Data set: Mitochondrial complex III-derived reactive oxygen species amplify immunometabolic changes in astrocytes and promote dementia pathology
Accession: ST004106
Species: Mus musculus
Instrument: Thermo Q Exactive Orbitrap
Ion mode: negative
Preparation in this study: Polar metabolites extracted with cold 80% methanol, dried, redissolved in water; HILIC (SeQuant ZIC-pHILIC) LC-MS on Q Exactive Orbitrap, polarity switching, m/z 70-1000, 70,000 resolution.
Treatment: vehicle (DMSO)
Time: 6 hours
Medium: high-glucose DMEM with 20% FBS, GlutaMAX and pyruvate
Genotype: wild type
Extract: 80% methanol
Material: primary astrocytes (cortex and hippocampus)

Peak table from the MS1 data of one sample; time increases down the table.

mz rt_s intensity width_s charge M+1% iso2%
330.879 756 1.1e5 14 - - -
124.051 756 9.7e4 7 - - -
242.080 756 8.6e4 39 - - -
115.076 756 7.8e4 12 - - -
138.020 757 3.2e5 311 - - -
195.016 757 3.2e5 12 - - -
124.004 757 1.5e5 299 - - -
261.028 757 1.2e5 10 - - -
145.062 757 1.1e5 47 - - -
271.932 757 1.1e5 7 - - -
129.030 757 9.7e4 16 - - -
154.026 757 7.1e4 16 - - -
130.014 757 3.5e4 11 - - -
146.046 758 3.5e5 6 - - -
175.947 758 1.9e5 27 - - -
207.051 758 1.2e5 70 - - -
115.015 758 1.1e5 301 - - -
394.846 758 9.3e4 7 - - -
96.009 758 8.5e4 249 - - -
154.975 758 8.3e4 21 - - -
618.785 758 7.4e4 21 - - -
280.035 758 7.3e4 7 - - -
174.041 758 6.6e4 5 - - -
292.896 758 6.4e4 9 - - -
282.963 758 3.4e4 15 - - -
496.862 759 2.3e5 29 - - -
125.024 759 2.0e5 85 - - -
137.024 759 1.7e5 306 - - -
120.038 759 1.6e5 301 - - -
233.155 759 6.4e4 9 - - -
478.921 759 6.2e4 12 - - -
150.056 759 3.6e4 27 - - -
140.035 761 1.9e5 151 - - -
143.071 761 1.5e5 311 - - -
153.030 761 1.2e5 302 - - -
96.979 761 1.1e5 11 - - -
240.979 761 8.3e4 13 - - -
314.880 761 7.8e4 7 - - -
222.070 761 6.4e4 20 - - -
96.995 762 2.5e5 7 - - -
